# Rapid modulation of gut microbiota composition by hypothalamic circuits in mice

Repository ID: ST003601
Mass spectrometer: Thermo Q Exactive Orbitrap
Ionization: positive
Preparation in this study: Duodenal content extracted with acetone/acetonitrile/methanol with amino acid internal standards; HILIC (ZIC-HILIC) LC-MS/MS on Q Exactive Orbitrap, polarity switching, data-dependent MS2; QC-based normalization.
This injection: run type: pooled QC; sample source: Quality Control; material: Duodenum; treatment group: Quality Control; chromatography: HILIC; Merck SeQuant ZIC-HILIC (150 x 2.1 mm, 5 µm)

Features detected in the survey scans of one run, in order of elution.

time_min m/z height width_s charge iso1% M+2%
7.30 224.128 5.0e4 20 - - -
7.36 138.043 1.9e6 10 - - -
7.36 89.042 1.7e6 10 - - -
7.36 130.123 6.1e5 36 - - -
7.36 130.050 5.6e5 121 - - -
7.36 159.065 3.8e5 13 - - -
7.36 85.028 3.4e5 13 - - -
7.36 145.133 1.4e5 55 - - -
7.36 136.076 1.4e5 23 - - -
7.36 129.102 1.2e5 59 - - -
7.36 400.218 1.1e5 20 - - -
7.36 263.138 8.2e4 26 - - -
7.36 92.037 6.3e4 42 - - -
7.36 143.118 6.2e4 29 - - -
7.36 185.092 5.1e4 26 - - -
7.41 86.096 1.5e6 13 - - -
7.41 83.040 5.6e5 29 - - -
7.41 112.050 5.6e5 16 - - -
7.41 499.250 4.4e5 10 - - -
7.41 316.284 3.3e5 13 - - -
7.41 215.139 3.2e5 23 - - -
7.41 152.107 1.5e5 20 - - -
7.41 83.067 1.2e5 26 - - -
7.41 167.056 9.6e4 59 - - -
7.41 83.069 7.7e4 29 - - -
7.41 181.097 7.4e4 23 - - -
7.41 158.093 4.2e4 26 - - -
7.47 130.159 1.6e6 55 1 8 -
7.47 144.080 1.5e6 13 - - -
7.47 788.543 1.1e6 16 1 43 16
7.47 60.045 1.0e6 20 - - -
7.47 514.160 9.2e5 16 1 23 -
7.47 439.291 4.3e5 23 1 24 -
7.47 514.302 4.0e5 10 - - -
7.47 210.112 3.4e5 16 - - -
7.47 148.097 3.4e5 36 - - -
7.47 76.039 3.2e5 65 - - -
7.47 70.065 2.9e5 16 - - -
7.47 124.076 2.8e5 16 - - -
7.47 267.145 2.5e5 13 - - -
7.47 165.102 2.1e5 26 - - -
7.47 218.104 1.4e5 13 - - -
7.47 115.050 1.3e5 20 - - -
7.47 132.066 1.1e5 52 - - -
7.47 155.081 9.8e4 39 - - -
7.47 529.261 8.6e4 13 - - -
7.47 182.081 8.6e4 26 - - -
7.47 180.102 8.1e4 33 - - -
7.47 123.085 8.0e4 26 - - -
7.47 222.135 6.6e4 33 - - -
7.47 146.081 6.4e4 33 - - -
7.47 182.154 6.1e4 26 - - -
7.47 141.066 5.5e4 29 - - -
7.47 367.127 5.3e4 20 - - -
7.52 222.097 1.9e6 10 - - -
7.52 144.102 1.8e6 10 - - -
7.52 204.087 1.4e6 10 - - -
7.52 221.095 1.2e6 13 - - -
7.52 362.209 1.1e6 17 1 17 -
7.52 350.101 7.0e5 26 - - -
7.52 505.192 6.4e5 13 - - -
7.52 186.076 3.1e5 10 - - -
7.52 102.055 3.0e5 108 - - -
7.52 144.066 2.6e5 52 - - -
7.52 126.055 1.9e5 33 - - -
7.52 246.170 1.2e5 36 - - -
7.52 267.171 6.7e4 39 - - -
7.52 126.091 5.2e4 16 - - -
7.58 342.238 1.9e6 23 1 16 -
7.58 88.076 1.6e6 20 - - -
7.58 279.079 9.8e5 26 - - -
7.58 494.360 5.8e5 10 - - -
7.58 110.060 1.2e5 36 - - -
7.58 98.060 1.1e5 55 - - -
7.63 464.313 1.6e6 10 - - -
7.63 415.291 1.2e6 26 - - -
7.63 413.275 7.6e5 23 - - -
7.63 532.294 3.4e5 13 - - -
7.63 86.060 2.9e5 59 - - -
7.63 792.552 2.6e5 16 - - -
7.63 514.360 2.4e5 29 - - -
7.63 141.102 1.9e5 42 - - -
7.63 61.029 1.8e5 46 - - -
7.63 79.990 1.8e5 39 - - -
7.63 127.087 1.6e5 59 - - -
7.63 586.360 1.4e5 33 - - -
7.63 113.071 1.2e5 65 - - -
7.63 232.167 1.1e5 17 - - -
7.63 82.053 1.1e5 55 - - -
7.63 300.192 7.7e4 20 - - -
7.63 239.149 7.3e4 33 - - -
7.69 314.207 2.0e6 19 - - -
7.69 318.181 1.2e6 13 - - -
7.69 116.071 1.2e6 59 1 9 -
7.69 304.211 6.2e5 13 - - -
7.69 70.065 4.1e5 33 - - -
7.69 142.026 3.8e5 13 - - -
7.69 62.060 3.4e5 75 - - -
7.69 150.058 2.7e5 46 - - -
7.69 113.034 2.5e5 42 - - -
